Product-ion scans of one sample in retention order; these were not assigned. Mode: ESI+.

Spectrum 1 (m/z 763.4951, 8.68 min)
peak_mz	RelativeIntensity (%)
763.497	100
469.277	29
535.288	14
536.290	9
285.243	8
148.118	8
470.280	7
562.458	7
317.203	7
212.211	6

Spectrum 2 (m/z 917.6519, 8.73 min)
peak_mz	RelativeIntensity (%)
917.654	100
143.144	9
789.990	5
157.083	4
320.198	4
248.219	4
325.202	4
227.197	4
254.220	4
201.164	4

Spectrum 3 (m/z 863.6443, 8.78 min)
peak_mz	RelativeIntensity (%)
860.613	100
859.608	86
861.619	45
157.086	9
101.061	7
860.521	6
860.795	6
125.060	6
103.076	5
703.522	5

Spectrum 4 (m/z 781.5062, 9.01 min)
peak_mz	RelativeIntensity (%)
781.507	100
693.415	82
469.276	34
694.416	30
597.356	28
541.296	25
470.280	19
602.538	15
652.405	12
372.172	11

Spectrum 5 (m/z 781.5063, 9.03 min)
peak_mz	RelativeIntensity (%)
781.507	100
693.419	51
469.274	35
373.108	17
541.303	17
694.423	17
301.088	14
641.385	11
302.090	10
763.493	10

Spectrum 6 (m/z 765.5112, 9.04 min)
peak_mz	RelativeIntensity (%)
765.511	100
469.276	35
537.306	16
285.239	10
211.204	10
763.483	8
325.234	7
538.313	7
103.041	6
319.222	6

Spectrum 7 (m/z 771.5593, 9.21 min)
peak_mz	RelativeIntensity (%)
771.560	100
183.135	9
769.508	8
123.117	8
229.139	8
311.256	8
585.455	8
285.249	6

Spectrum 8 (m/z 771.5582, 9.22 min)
peak_mz	RelativeIntensity (%)
771.562	100
149.131	9
596.479	8
587.491	8
214.985	7
769.669	6
718.565	6
121.101	5

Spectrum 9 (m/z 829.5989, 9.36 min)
peak_mz	RelativeIntensity (%)
829.599	100
157.082	10
615.500	8
335.258	7
584.449	7
183.101	6
703.402	6
616.497	6
682.380	6
95.086	5

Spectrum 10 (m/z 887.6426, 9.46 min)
peak_mz	RelativeIntensity (%)
887.643	100
157.087	17
325.199	7
171.171	7
642.481	6
571.608	5
162.073	5
209.119	5
125.061	4
267.158	4

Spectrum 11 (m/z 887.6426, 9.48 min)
peak_mz	RelativeIntensity (%)
887.643	100
157.084	7
241.144	5
285.242	5
563.467	3
325.199	3
171.166	3
183.100	3
304.256	2
259.165	2

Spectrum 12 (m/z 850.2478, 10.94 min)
peak_mz	RelativeIntensity (%)
371.099	100
355.068	99
299.061	63
359.028	53
445.120	51
429.086	43
223.062	39
372.099	37
447.113	35
285.007	32

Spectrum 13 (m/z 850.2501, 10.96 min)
peak_mz	RelativeIntensity (%)
355.068	100
299.061	89
223.063	71
359.028	69
371.099	58
372.102	43
356.070	42
167.053	31
445.119	31
446.119	29

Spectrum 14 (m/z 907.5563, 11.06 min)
peak_mz	RelativeIntensity (%)
579.223	100
629.261	42
535.230	35
580.227	32
907.558	29
551.225	28
536.234	23
630.256	16
581.231	14
561.222	13

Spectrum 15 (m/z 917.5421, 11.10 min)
peak_mz	RelativeIntensity (%)
591.259	100
609.268	94
917.545	69
592.262	61
607.248	38
531.237	36
608.261	26
751.532	25
559.234	23
532.242	22

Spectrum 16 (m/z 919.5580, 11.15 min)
peak_mz	RelativeIntensity (%)
609.271	100
591.255	88
563.229	85
917.550	72
919.552	69
592.264	60
593.269	50
642.248	48
203.131	42
505.223	42

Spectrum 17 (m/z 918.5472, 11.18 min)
peak_mz	RelativeIntensity (%)
609.264	100
591.260	92
918.551	76
790.010	72
448.225	67
607.256	57
549.248	56
803.569	56
415.316	55
547.230	55

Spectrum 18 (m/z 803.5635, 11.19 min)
peak_mz	RelativeIntensity (%)
803.563	100
523.328	29
524.326	16
521.304	15
338.276	8
339.288	8
153.131	6
185.040	6
522.304	6
779.475	6

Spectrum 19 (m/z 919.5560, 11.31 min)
peak_mz	RelativeIntensity (%)
609.282	100
919.553	100
536.240	88
579.220	72
591.261	70
609.255	70
554.264	59
623.241	45
583.261	40
608.253	38

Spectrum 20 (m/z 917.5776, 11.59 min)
peak_mz	RelativeIntensity (%)
551.264	100
552.270	74
917.576	62
553.273	23
639.278	19
830.569	13
640.285	12
579.258	11
831.569	7
608.254	7

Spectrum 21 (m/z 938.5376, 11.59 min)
peak_mz	RelativeIntensity (%)
573.235	100
574.237	96
938.542	75
541.203	67
575.239	52
523.197	40
542.210	36
661.246	34
660.240	33
543.204	26

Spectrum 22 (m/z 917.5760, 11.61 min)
peak_mz	RelativeIntensity (%)
551.262	100
552.266	61
917.574	34
639.276	20
553.270	18
640.288	16
579.258	9
607.253	8
830.570	8
606.253	6

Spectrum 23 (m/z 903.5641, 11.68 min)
peak_mz	RelativeIntensity (%)
903.563	100
625.265	53
538.255	48
565.244	41
537.249	25
607.254	18
626.269	18
566.249	17
503.243	17
539.259	15

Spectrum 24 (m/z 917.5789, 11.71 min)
peak_mz	RelativeIntensity (%)
917.578	100
579.259	53
639.279	45
607.255	39
580.263	28
565.243	27
640.282	21
552.273	21
521.253	18
503.242	15

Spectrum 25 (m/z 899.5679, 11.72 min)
peak_mz	RelativeIntensity (%)
625.265	100
565.244	100
538.257	72
537.248	33
607.256	32
521.254	30
503.241	29
581.275	28
626.265	27
566.246	19

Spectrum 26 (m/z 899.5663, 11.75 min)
peak_mz	RelativeIntensity (%)
625.267	100
565.244	89
538.254	80
537.245	47
566.248	36
503.243	30
521.252	26
591.258	25
607.255	24
581.276	23

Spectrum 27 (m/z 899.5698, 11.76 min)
peak_mz	RelativeIntensity (%)
538.258	100
625.265	98
565.243	92
537.250	65
503.246	50
591.257	45
607.251	40
521.250	30
563.260	28
581.272	27

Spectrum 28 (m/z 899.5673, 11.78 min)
peak_mz	RelativeIntensity (%)
565.243	100
538.255	61
625.263	58
537.248	57
503.244	40
607.255	36
606.242	26
591.250	24
885.553	22
563.266	21

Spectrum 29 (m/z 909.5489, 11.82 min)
peak_mz	RelativeIntensity (%)
909.547	100
631.250	93
555.236	58
537.227	55
632.256	43
587.260	39
581.218	36
613.240	33
556.240	31
538.231	29

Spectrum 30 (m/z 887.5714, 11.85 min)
peak_mz	RelativeIntensity (%)
887.571	100
591.262	96
609.271	40
592.264	33
531.240	25
559.234	20
549.250	17
610.274	14
608.262	12
532.243	8

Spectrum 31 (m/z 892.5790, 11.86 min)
peak_mz	RelativeIntensity (%)
592.263	100
888.572	92
889.575	67
591.260	55
610.273	39
609.268	34
593.266	33
611.276	17
890.579	16
870.560	11

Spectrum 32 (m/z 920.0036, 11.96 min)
peak_mz	RelativeIntensity (%)
920.002	100
918.021	40
519.524	39
518.482	35
563.535	33
578.567	30
622.583	28
579.562	26
551.529	25
552.536	23

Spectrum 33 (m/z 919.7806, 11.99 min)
peak_mz	RelativeIntensity (%)
917.799	100
919.781	99
551.398	95
552.403	81
639.439	48
563.401	45
553.408	43
578.428	41
535.396	35
536.371	35

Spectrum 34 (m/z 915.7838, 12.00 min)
peak_mz	RelativeIntensity (%)
551.399	100
552.401	65
639.438	30
553.406	18
831.777	10
830.769	10
579.400	10
607.405	10
578.434	8
911.778	7

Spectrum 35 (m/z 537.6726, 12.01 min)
peak_mz	RelativeIntensity (%)
282.350	100
537.672	37
283.352	22

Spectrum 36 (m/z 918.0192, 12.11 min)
peak_mz	RelativeIntensity (%)
551.530	100
552.535	67
918.020	49
591.543	30
639.588	16
553.539	15
830.969	9
592.547	9
640.591	8
531.491	8

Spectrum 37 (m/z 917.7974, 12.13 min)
peak_mz	RelativeIntensity (%)
551.397	100
552.402	69
917.796	44
639.431	19
553.405	18
591.400	16
830.768	10
579.400	8
592.403	6
607.399	6

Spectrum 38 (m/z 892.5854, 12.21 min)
peak_mz	RelativeIntensity (%)
610.273	100
888.571	98
889.574	75
609.269	65
592.262	38
611.275	32
550.253	30
549.249	26
591.258	24
890.577	19

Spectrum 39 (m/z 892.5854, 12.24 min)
peak_mz	RelativeIntensity (%)
888.572	100
889.574	69
610.274	63
609.269	46
592.263	27
890.576	20
611.277	20
591.258	16
593.267	10
887.570	9

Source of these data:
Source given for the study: Alcyonacea
MS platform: maXis 4G
Preparation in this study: Extracts analysed on a maXis 4G Q-TOF mass spectrometer.
Sample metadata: method: maXis 4G, LC-MS/MS
Project: SIO coral
